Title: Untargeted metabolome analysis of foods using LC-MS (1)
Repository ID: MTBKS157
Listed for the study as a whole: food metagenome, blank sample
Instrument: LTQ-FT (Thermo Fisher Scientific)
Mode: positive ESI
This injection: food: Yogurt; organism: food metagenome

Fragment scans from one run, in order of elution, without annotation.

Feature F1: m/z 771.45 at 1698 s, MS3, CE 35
mz <- c(754.4064, 753.4313, 738.2920, 736.1203, 735.3900, 727.4100, 726.4276, 725.5193, 717.3117, 700.2973, 672.3934, 671.3209, 670.5102, 655.3739, 654.5769, 619.4980, 603.6454, 601.0746, 585.3849, 583.6544, 582.3319, 555.5069, 537.0898, 521.2282, 453.4957, 430.2852, 418.6187, 393.0125)
intensity <- c(453, 999, 41, 170, 174, 74, 162, 109, 77, 62, 314, 128, 105, 269, 180, 137, 102, 81, 26, 67, 52, 35, 46, 43, 50, 43, 25, 126)

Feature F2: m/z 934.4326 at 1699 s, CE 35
mz <- c(916.4842, 898.5377, 880.5255, 787.3585, 769.3175, 759.4595, 752.4039, 751.4001, 746.4815, 741.5195, 734.3138, 733.4854, 724.3277, 723.4472, 715.3538, 688.4085, 670.3333, 653.2893, 652.3715, 635.3088, 634.3384, 617.3560, 599.3653, 582.3994, 581.2756, 564.4092, 563.2874, 500.2486)
intensity <- c(205, 37, 22, 549, 999, 42, 221, 997, 521, 37, 28, 70, 34, 26, 28, 113, 417, 174, 430, 25, 43, 94, 183, 33, 133, 25, 25, 37)

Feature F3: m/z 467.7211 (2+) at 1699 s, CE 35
mz <- c(787.3699, 769.3605, 751.4958, 746.4213, 688.4651, 670.3419, 617.3281, 599.3422, 548.2646, 488.2462, 458.6947, 449.7534, 447.2604, 394.2552, 387.1534, 318.1455, 247.1865, 148.0095)
intensity <- c(999, 287, 95, 90, 102, 49, 511, 126, 59, 73, 166, 288, 81, 36, 26, 183, 40, 81)

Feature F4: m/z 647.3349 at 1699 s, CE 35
mz <- c(630.4943, 629.3904, 612.4246, 611.3691, 594.4429, 593.6476, 516.3444, 499.2764, 498.2857, 481.3751, 480.2977, 448.2285, 430.2840, 429.2098, 412.2578, 411.1894, 394.2972, 347.2363, 329.2092, 317.2282, 301.0060, 230.1198)
intensity <- c(110, 999, 66, 166, 30, 22, 416, 38, 178, 36, 34, 244, 117, 146, 33, 112, 41, 49, 21, 26, 31, 43)

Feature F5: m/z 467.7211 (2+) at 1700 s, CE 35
mz <- c(788.4373, 787.3664, 770.3433, 769.2763, 752.4581, 751.3775, 746.4044, 688.4572, 670.4116, 618.2667, 617.2903, 599.3455, 581.4756, 548.2454, 488.3833, 458.7843, 452.2451, 449.9240, 447.2075, 394.3172, 387.2035, 318.2017, 247.1834, 147.9952)
intensity <- c(168, 999, 55, 318, 39, 130, 116, 108, 58, 67, 591, 147, 28, 58, 95, 225, 21, 253, 106, 44, 35, 238, 38, 144)

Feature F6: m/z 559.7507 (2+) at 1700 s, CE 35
mz <- c(973.6492, 972.4107, 955.4141, 954.4368, 859.3746, 841.3376, 734.3282, 730.3723, 701.0712, 694.9406, 633.3399, 615.2706, 598.4395, 597.3860, 580.3663, 550.8831, 542.0798, 504.2109, 486.6091, 389.1851, 385.2775, 260.3116)
intensity <- c(27, 999, 90, 184, 256, 45, 46, 82, 56, 27, 33, 231, 25, 29, 20, 73, 113, 118, 122, 37, 29, 54)

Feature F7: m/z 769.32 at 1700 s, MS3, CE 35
mz <- c(752.4127, 751.4160, 741.2679, 734.2803, 733.3653, 725.3820, 724.2473, 716.4878, 708.8063, 707.4294, 706.2587, 670.1601, 653.2811, 652.5377, 650.3661, 617.2285, 616.5411, 599.3763, 583.5984, 582.2855, 571.3668, 563.9791, 555.0478, 554.0660, 453.0230, 447.0278, 429.2619, 401.1893)
intensity <- c(613, 999, 110, 133, 418, 82, 69, 31, 35, 52, 57, 441, 433, 54, 30, 48, 33, 108, 51, 36, 51, 57, 41, 49, 34, 35, 27, 30)

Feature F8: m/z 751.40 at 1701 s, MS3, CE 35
mz <- c(734.3767, 733.4190, 723.4561, 715.3730, 707.4811, 706.2667, 705.2824, 689.2487, 652.3024, 635.0096, 616.4485, 599.4267, 583.2885, 581.4362, 563.4799, 540.2352, 522.2700, 452.4780)
intensity <- c(91, 305, 180, 98, 50, 36, 36, 28, 999, 33, 22, 29, 30, 78, 37, 54, 23, 21)

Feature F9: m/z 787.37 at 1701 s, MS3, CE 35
mz <- c(769.2838, 752.4283, 751.4429, 741.4208, 734.0264, 733.3836, 715.0555, 670.3747, 652.8179)
intensity <- c(999, 104, 914, 25, 21, 33, 26, 180, 58)

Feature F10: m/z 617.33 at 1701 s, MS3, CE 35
mz <- c(599.3222, 582.3510, 581.3323, 564.2159, 563.2192, 429.2319)
intensity <- c(999, 28, 627, 33, 32, 30)

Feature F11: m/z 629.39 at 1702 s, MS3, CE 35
mz <- c(612.3392, 611.4438, 594.4437, 585.3358, 577.5449, 540.2714, 481.3348, 480.2805, 452.4873, 430.2663, 418.4138, 413.1566, 411.2892, 394.2280, 387.1540, 369.2490, 347.2693, 330.2649, 329.3232, 283.4902, 282.2081, 271.9231, 266.0819, 255.8850, 230.0043, 225.9633, 222.1664, 183.3483)
intensity <- c(279, 691, 385, 103, 51, 54, 152, 190, 74, 999, 58, 198, 161, 114, 33, 90, 86, 43, 66, 33, 77, 33, 76, 37, 66, 42, 32, 36)

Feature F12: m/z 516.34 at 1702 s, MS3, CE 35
mz <- c(499.4016, 498.3192, 482.0735, 481.3900, 480.7363, 409.2543, 398.9743, 388.2946, 370.4533, 340.9669, 317.2863, 299.0884, 282.1897, 272.8260, 199.1862, 183.0456)
intensity <- c(161, 999, 77, 29, 135, 55, 20, 74, 35, 33, 222, 49, 63, 42, 59, 30)
